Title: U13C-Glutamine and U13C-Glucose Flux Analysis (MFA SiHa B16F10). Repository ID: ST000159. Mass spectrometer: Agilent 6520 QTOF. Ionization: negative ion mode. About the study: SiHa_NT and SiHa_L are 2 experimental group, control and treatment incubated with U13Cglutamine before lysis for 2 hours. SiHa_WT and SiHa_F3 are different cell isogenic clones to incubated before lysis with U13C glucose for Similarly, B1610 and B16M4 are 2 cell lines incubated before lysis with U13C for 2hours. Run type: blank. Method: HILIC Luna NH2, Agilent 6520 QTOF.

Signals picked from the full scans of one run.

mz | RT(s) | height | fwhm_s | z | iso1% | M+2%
211.079 | 153 | 1.2e4 | 11 | - | - | -
232.924 | 153 | 1.1e4 | 7 | - | - | -
285.099 | 153 | 8.7e3 | 15 | 1 | 23 | -
370.867 | 153 | 7.8e3 | 5 | 1 | 23 | 19
289.058 | 153 | 7.3e3 | 7 | 1 | 22 | -
310.901 | 153 | 7.2e3 | 5 | 1 | 21 | -
352.857 | 153 | 6.4e3 | 5 | 1 | 27 | 26
174.956 | 153 | 5.2e3 | 8 | - | - | -
359.119 | 153 | 4.1e3 | 13 | 1 | 30 | -
469.231 | 153 | 3.8e3 | 12 | 1 | 32 | 27
409.236 | 153 | 3.8e3 | 7 | - | - | -
293.890 | 153 | 3.8e3 | 5 | - | - | -
294.889 | 153 | 3.3e3 | 5 | - | - | -
274.881 | 153 | 2.6e3 | 5 | - | - | -
113.061 | 153 | 2.5e3 | 29 | - | - | -
379.197 | 153 | 2.1e3 | 12 | - | - | -
391.197 | 153 | 2.0e3 | 12 | - | - | -
511.274 | 153 | 2.0e3 | 10 | - | - | -
193.059 | 153 | 1.9e3 | 5 | - | - | -
555.272 | 153 | 1.8e3 | 10 | - | - | -
509.264 | 153 | 1.8e3 | 10 | - | - | -
613.311 | 153 | 1.8e3 | 9 | - | - | -
331.267 | 154 | 1.8e4 | 7 | 1 | 23 | 8
441.133 | 154 | 8.0e3 | 35 | - | - | -
93.035 | 154 | 6.7e3 | 9 | - | - | -
678.551 | 154 | 3.1e3 | 22 | - | - | -
481.229 | 154 | 3.1e3 | 9 | 1 | 27 | -
453.234 | 154 | 3.0e3 | 11 | 1 | 46 | -
395.194 | 154 | 3.0e3 | 11 | - | - | -
527.270 | 154 | 2.9e3 | 11 | 1 | 24 | 43
543.268 | 154 | 2.6e3 | 12 | 1 | 35 | -
648.624 | 154 | 2.3e3 | 8 | - | - | -
253.021 | 154 | 2.2e3 | 10 | - | - | -
675.340 | 154 | 1.8e3 | 15 | - | - | -
407.175 | 155 | 4.2e3 | 15 | 1 | 27 | -
443.139 | 155 | 4.1e3 | 14 | 1 | 29 | -
212.079 | 155 | 2.7e3 | 22 | - | - | -
617.307 | 155 | 1.9e3 | 15 | 1 | 33 | -
146.027 | 155 | 1.8e3 | 71 | - | - | -
271.100 | 156 | 1.1e4 | 12 | 1 | 21 | -
465.165 | 156 | 5.0e3 | 14 | - | - | -
59.015 | 157 | 9.0e3 | 46 | - | - | -
235.181 | 157 | 4.4e3 | 11 | - | - | -
391.288 | 158 | 1.3e4 | 127 | 1 | 27 | 9
367.242 | 161 | 2.4e3 | 36 | 1 | 33 | -
193.055 | 169 | 1.9e3 | 16 | - | - | -
210.924 | 178 | 1.9e3 | 50 | - | - | -
156.948 | 182 | 1.8e3 | 45 | - | - | -
421.226 | 184 | 2.3e4 | 14 | 1 | 25 | 10
307.194 | 186 | 3.1e3 | 14 | - | - | -
653.302 | 188 | 1.9e3 | 25 | - | - | -
368.975 | 188 | 1.8e3 | 13 | - | - | -
293.178 | 190 | 6.5e3 | 15 | 1 | 19 | -
289.059 | 190 | 2.4e3 | 42 | - | - | -
279.162 | 194 | 2.0e3 | 15 | - | - | -
265.147 | 196 | 1.9e4 | 18 | 1 | 14 | 8
339.199 | 196 | 8.1e3 | 16 | 1 | 26 | 10
249.031 | 199 | 2.1e3 | 17 | - | - | -
325.184 | 200 | 1.6e4 | 15 | 1 | 21 | 8
313.165 | 200 | 1.8e3 | 13 | - | - | -
311.168 | 204 | 1.5e4 | 15 | 1 | 25 | -
307.160 | 204 | 1.8e3 | 13 | 1 | 27 | -
297.152 | 206 | 6.6e3 | 14 | 1 | 20 | -
367.357 | 213 | 2.1e3 | 13 | - | - | -
325.311 | 216 | 2.3e3 | 17 | - | - | -
207.137 | 218 | 7.7e3 | 15 | - | - | -
210.927 | 218 | 1.8e3 | 14 | - | - | -
251.096 | 220 | 2.4e3 | 16 | - | - | -
297.278 | 221 | 2.5e3 | 14 | 1 | 24 | -
174.956 | 221 | 1.9e3 | 11 | - | - | -
367.245 | 221 | 1.8e3 | 23 | - | - | -
281.248 | 225 | 1.9e3 | 19 | - | - | -
283.264 | 226 | 3.5e4 | 17 | 1 | 22 | 3
248.972 | 226 | 1.0e4 | 372 | - | - | -
269.248 | 228 | 3.5e3 | 15 | - | - | -
255.232 | 233 | 3.5e4 | 18 | 1 | 19 | -
351.221 | 233 | 1.8e3 | 16 | - | - | -
211.076 | 235 | 2.1e3 | 7 | - | - | -
241.217 | 238 | 9.9e3 | 18 | 1 | 17 | -
271.102 | 243 | 5.3e3 | 28 | - | - | -
227.201 | 245 | 5.6e3 | 18 | - | - | -
210.928 | 246 | 1.8e3 | 15 | - | - | -
269.215 | 250 | 2.2e3 | 17 | - | - | -
213.186 | 251 | 9.8e3 | 17 | 1 | 15 | -
294.137 | 252 | 1.9e3 | 16 | - | - | -
210.926 | 254 | 2.1e3 | 38 | - | - | -
177.040 | 260 | 1.8e3 | 71 | - | - | -
289.060 | 262 | 2.3e3 | 61 | - | - | -
199.170 | 264 | 5.1e3 | 20 | - | - | -
211.074 | 266 | 1.8e3 | 14 | - | - | -
210.925 | 267 | 1.9e3 | 6 | - | - | -
465.170 | 281 | 1.9e3 | 26 | - | - | -
171.138 | 282 | 2.5e3 | 31 | 1 | 14 | -
465.165 | 295 | 1.9e3 | 11 | - | - | -
233.045 | 300 | 2.2e3 | 114 | - | - | -
157.123 | 301 | 5.4e3 | 26 | - | - | -
173.957 | 304 | 2.7e3 | 247 | - | - | -
208.070 | 313 | 2.2e3 | 187 | - | - | -
210.926 | 315 | 2.2e3 | 83 | - | - | -
289.061 | 316 | 2.0e3 | 35 | - | - | -
247.043 | 326 | 4.6e3 | 161 | - | - | -
143.107 | 326 | 2.9e3 | 29 | - | - | -
177.041 | 327 | 1.8e3 | 59 | - | - | -
233.043 | 328 | 1.8e3 | 10 | - | - | -
289.063 | 330 | 1.9e3 | 27 | - | - | -
247.046 | 344 | 2.9e3 | 9 | 1 | 17 | -
417.072 | 350 | 1.5e4 | 5 | 1 | 25 | -
326.031 | 350 | 3.4e3 | 6 | - | - | -
435.082 | 350 | 3.0e3 | 6 | - | - | -
210.927 | 359 | 1.9e3 | 20 | - | - | -
289.062 | 369 | 1.8e3 | 17 | - | - | -
249.031 | 370 | 2.3e3 | 20 | - | - | -
210.927 | 387 | 2.2e3 | 66 | - | - | -
249.032 | 416 | 2.6e3 | 43 | - | - | -
465.170 | 417 | 2.1e3 | 19 | - | - | -
289.060 | 428 | 2.3e3 | 36 | - | - | -
249.031 | 430 | 2.2e3 | 24 | - | - | -
258.921 | 432 | 2.1e3 | 127 | - | - | -
242.176 | 435 | 3.2e4 | 30 | 1 | 16 | -
211.077 | 435 | 2.3e3 | 265 | - | - | -
194.938 | 440 | 2.8e3 | 95 | - | - | -
271.099 | 442 | 5.1e3 | 282 | 1 | 24 | -
233.047 | 443 | 1.8e3 | 14 | - | - | -
336.898 | 448 | 3.0e3 | 167 | - | - | -
806.987 | 450 | 2.1e3 | 105 | - | - | -
193.054 | 458 | 3.1e3 | 357 | - | - | -
233.045 | 458 | 2.4e3 | 139 | - | - | -
289.063 | 459 | 2.1e3 | 24 | - | - | -
207.069 | 462 | 1.5e4 | 373 | - | - | -
228.160 | 464 | 8.3e3 | 16 | - | - | -
256.155 | 467 | 2.0e3 | 20 | - | - | -
208.070 | 468 | 2.4e3 | 198 | - | - | -
275.106 | 473 | 2.3e3 | 216 | - | - | -
174.955 | 477 | 2.3e3 | 301 | - | - | -
233.046 | 477 | 2.2e3 | 9 | - | - | -
465.163 | 478 | 1.8e3 | 92 | - | - | -
152.002 | 479 | 5.0e3 | 16 | 1 | 8 | -
233.044 | 484 | 2.4e3 | 46 | - | - | -
214.145 | 485 | 4.5e3 | 15 | - | - | -
120.038 | 485 | 1.9e3 | 159 | - | - | -
124.007 | 487 | 7.2e3 | 21 | - | - | -
258.920 | 489 | 2.1e3 | 40 | - | - | -
289.061 | 498 | 2.0e3 | 33 | - | - | -
249.031 | 499 | 2.8e3 | 39 | - | - | -
194.939 | 502 | 2.4e3 | 42 | - | - | -
176.982 | 515 | 2.0e3 | 144 | - | - | -
325.030 | 518 | 1.8e3 | 26 | - | - | -
249.033 | 521 | 3.2e3 | 26 | - | - | -
247.043 | 523 | 6.3e3 | 67 | - | - | -
210.927 | 524 | 2.2e3 | 67 | - | - | -
443.130 | 526 | 2.0e3 | 60 | - | - | -
258.921 | 527 | 1.8e3 | 23 | - | - | -
286.911 | 528 | 2.3e3 | 50 | - | - | -
208.934 | 532 | 4.8e3 | 69 | - | - | -
283.268 | 532 | 3.1e3 | 11 | 1 | 25 | -
174.960 | 534 | 1.8e3 | 11 | - | - | -
207.077 | 536 | 1.1e4 | 5 | - | - | -
255.241 | 536 | 2.7e3 | 5 | 1 | 20 | -
286.918 | 536 | 2.1e3 | 7 | - | - | -
289.066 | 537 | 2.0e3 | 12 | - | - | -
265.155 | 538 | 4.1e3 | 5 | 1 | 16 | -
249.042 | 538 | 3.2e3 | 5 | - | - | -
271.106 | 539 | 4.1e3 | 7 | - | - | -
210.936 | 539 | 2.7e3 | 7 | - | - | -
391.295 | 540 | 4.9e3 | 7 | 1 | 29 | 11
208.077 | 540 | 1.8e3 | 9 | - | - | -
391.288 | 544 | 5.1e3 | 98 | - | - | -
208.070 | 544 | 2.3e3 | 128 | - | - | -
193.054 | 545 | 2.9e3 | 160 | - | - | -
157.123 | 545 | 1.9e3 | 103 | - | - | -
331.267 | 548 | 2.6e3 | 99 | - | - | -
966.997 | 549 | 2.8e3 | 59 | - | - | -
207.069 | 550 | 1.3e4 | 227 | - | - | -
996.010 | 553 | 5.2e3 | 84 | - | - | -
441.132 | 556 | 3.1e3 | 124 | - | - | -
233.046 | 556 | 2.4e3 | 46 | - | - | -
174.059 | 556 | 1.8e3 | 57 | - | - | -
248.972 | 557 | 9.5e3 | 433 | - | - | -
956.975 | 558 | 2.1e3 | 32 | - | - | -
255.232 | 559 | 2.9e3 | 132 | - | - | -
249.032 | 562 | 2.9e3 | 33 | - | - | -
289.060 | 562 | 2.3e3 | 26 | 1 | 32 | -
283.263 | 565 | 3.2e3 | 105 | - | - | -
271.099 | 567 | 4.0e3 | 151 | - | - | -
210.928 | 567 | 2.5e3 | 107 | - | - | -
275.106 | 572 | 2.0e3 | 257 | - | - | -
208.934 | 586 | 4.7e3 | 163 | - | - | -
289.062 | 589 | 1.8e3 | 25 | - | - | -
233.045 | 593 | 1.9e3 | 19 | - | - | -
233.045 | 612 | 2.2e3 | 31 | - | - | -
249.033 | 614 | 3.1e3 | 68 | - | - | -
194.939 | 622 | 2.5e3 | 137 | - | - | -
274.053 | 627 | 1.9e3 | 90 | - | - | -
247.042 | 629 | 6.1e3 | 259 | - | - | -
1001.919 | 630 | 2.3e3 | 14 | 1 | 26 | -
1040.038 | 631 | 5.4e3 | 15 | 1 | 29 | -
965.999 | 631 | 5.0e3 | 5 | - | - | -
806.987 | 631 | 2.2e3 | 36 | 1 | 14 | -
983.001 | 631 | 2.1e3 | 41 | - | - | -
292.891 | 631 | 1.9e3 | 92 | - | - | -
